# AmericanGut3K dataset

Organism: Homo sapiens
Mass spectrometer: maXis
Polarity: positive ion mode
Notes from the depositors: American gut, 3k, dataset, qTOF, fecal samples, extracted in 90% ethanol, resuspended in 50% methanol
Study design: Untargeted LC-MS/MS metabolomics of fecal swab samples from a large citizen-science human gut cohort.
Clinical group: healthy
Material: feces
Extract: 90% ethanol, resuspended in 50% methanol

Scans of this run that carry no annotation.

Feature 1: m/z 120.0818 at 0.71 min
120.0817:100 118.0921:10 105.0577:6 103.0568:8 97.0165:9

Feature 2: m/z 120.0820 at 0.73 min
120.0822:100 118.0762:4 105.0460:6 103.0580:6 95.0112:8 79.9469:8 78.9858:18 77.0369:4

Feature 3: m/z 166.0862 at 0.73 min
166.0878:65 149.0612:9 131.0489:10 125.9841:5 121.0818:11 120.0819:100 119.9551:5 107.0486:9 103.0544:7 84.9612:10

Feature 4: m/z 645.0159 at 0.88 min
645.0139:61 574.0076:81 383.0774:61 375.3753:92 353.0450:69 316.1587:64 310.8530:81 279.0851:64 204.9987:100 188.9523:83

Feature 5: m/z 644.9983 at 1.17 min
645.0045:100 563.6277:36 554.1573:28 549.8082:26 474.2524:24 462.6898:25 460.1789:30 405.9152:32 285.8739:34 242.8488:27

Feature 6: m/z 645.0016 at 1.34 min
598.1636:56 587.9951:63 533.9628:63 525.7646:59 514.8477:95 496.9113:66 484.7505:68 378.7965:100 336.9242:83 325.9561:66

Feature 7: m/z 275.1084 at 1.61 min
275.1103:100 247.0484:9 244.0572:6 231.9400:12 231.2454:7 231.0868:8 230.9514:7 230.0482:7 190.9934:8 136.9288:14

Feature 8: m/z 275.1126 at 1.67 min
275.1116:100 259.1152:6 238.9816:9 235.0518:10 232.9256:10 232.0866:7 231.0833:13 230.9959:8 176.9829:7 157.0988:6

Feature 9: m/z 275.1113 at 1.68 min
275.1115:100 252.9239:6 237.8870:7 216.9413:8 214.9135:6 199.0929:7 187.0082:7 180.9493:6 159.9791:5 118.9932:8

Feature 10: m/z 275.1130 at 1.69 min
275.1108:100 272.1820:3 259.1131:5 231.0901:10 200.9139:4 199.1473:6 171.1362:7 101.0001:6

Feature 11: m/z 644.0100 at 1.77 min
644.0105:100 614.4635:20 607.9627:8 586.0939:9 550.2446:7 506.8514:10 442.7490:8 382.3102:10 352.8020:7 288.9240:9

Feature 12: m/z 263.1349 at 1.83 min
263.1327:47 261.1340:100 259.0106:6 251.9310:11 244.9921:6 235.9453:7 232.9312:5 204.8898:9 177.0570:6 119.0253:7

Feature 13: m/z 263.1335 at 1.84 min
263.1361:58 261.1325:100 258.8634:5 244.9340:6 241.8826:7 198.9316:5 137.1060:6 136.9340:7

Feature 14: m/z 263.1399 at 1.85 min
261.1707:5 261.1303:100 241.0047:5 131.0124:6 126.9737:4

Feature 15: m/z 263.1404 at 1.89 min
261.1305:100 221.9711:6 172.9910:7 163.0484:6 150.0550:6 145.0158:6

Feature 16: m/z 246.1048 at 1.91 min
246.1010:100 240.0513:31 211.0607:27 204.9049:28 188.9269:29 185.1134:30 163.9243:26 137.9651:28 124.0899:64

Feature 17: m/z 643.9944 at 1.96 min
600.8340:81 582.0179:92 551.8981:86 527.4026:75 515.8359:69 474.3737:69 457.2758:100 438.9276:67 426.8454:94 406.7301:69

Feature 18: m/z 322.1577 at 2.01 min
322.1591:43 303.1419:100 277.0940:10 268.8810:12 254.9894:8 239.0136:8 215.9474:10 205.0944:9 133.1011:8 98.9867:9

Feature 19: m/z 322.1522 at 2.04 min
322.1560:100 306.9740:12 304.1475:39 303.1386:90 244.9816:17 232.8958:13 219.8498:13 207.0566:14 204.0989:23 196.0422:15

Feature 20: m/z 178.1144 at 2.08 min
172.9521:21 159.0459:15 155.9613:15 150.0161:19 119.0486:100 102.9493:15 91.0552:43

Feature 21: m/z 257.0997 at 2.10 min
257.0987:100 251.0268:7 245.0579:10 240.1269:8 239.1489:20 74.9297:7

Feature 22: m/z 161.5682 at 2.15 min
148.0585:24 143.9940:25 139.0516:100 137.0093:18 126.0427:57 123.0597:20 122.0403:40 117.0408:56

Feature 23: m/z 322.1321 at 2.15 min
320.1436:100 317.9809:10 295.1044:9 278.8506:15 273.0193:8 262.1384:10 256.9240:8 247.0309:8 245.0278:8 218.1424:12

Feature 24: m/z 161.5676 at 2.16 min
148.0569:55 147.8747:17 143.1088:12 139.0540:100 139.0330:15 128.0399:17 126.0448:57 124.9913:13 113.0380:23 104.0315:15

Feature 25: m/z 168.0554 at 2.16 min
168.0556:100 148.0569:17 145.0480:7 139.0516:24 126.0471:24 125.9809:8 116.8548:5 114.9664:6 104.0296:9 84.9598:27

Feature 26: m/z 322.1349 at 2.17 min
322.1342:17 320.1885:5 320.1375:100 319.1370:4 277.0952:6 272.2611:5 262.1302:7 211.8946:5

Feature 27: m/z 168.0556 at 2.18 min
168.0549:100 155.0482:4 143.9978:10 139.9771:4 139.0560:7 135.0390:5 126.0418:11 117.0393:4 116.9639:11 84.9596:7

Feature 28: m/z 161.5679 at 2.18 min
159.0315:14 148.0550:38 145.0174:29 143.0003:9 139.0511:100 135.0502:17 126.0453:57 121.0586:14 100.9910:37

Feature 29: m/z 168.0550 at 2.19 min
168.0546:100 155.0466:14 149.0956:6 143.9941:10 139.0532:48 126.0419:6 125.9894:13 100.9924:7 85.9590:6 84.9601:8

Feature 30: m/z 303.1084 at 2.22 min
303.1088:100 301.1712:8 286.1807:10 284.1794:15 279.9871:10 270.0112:10 227.8817:11 226.9232:14 217.0983:9 166.9479:12
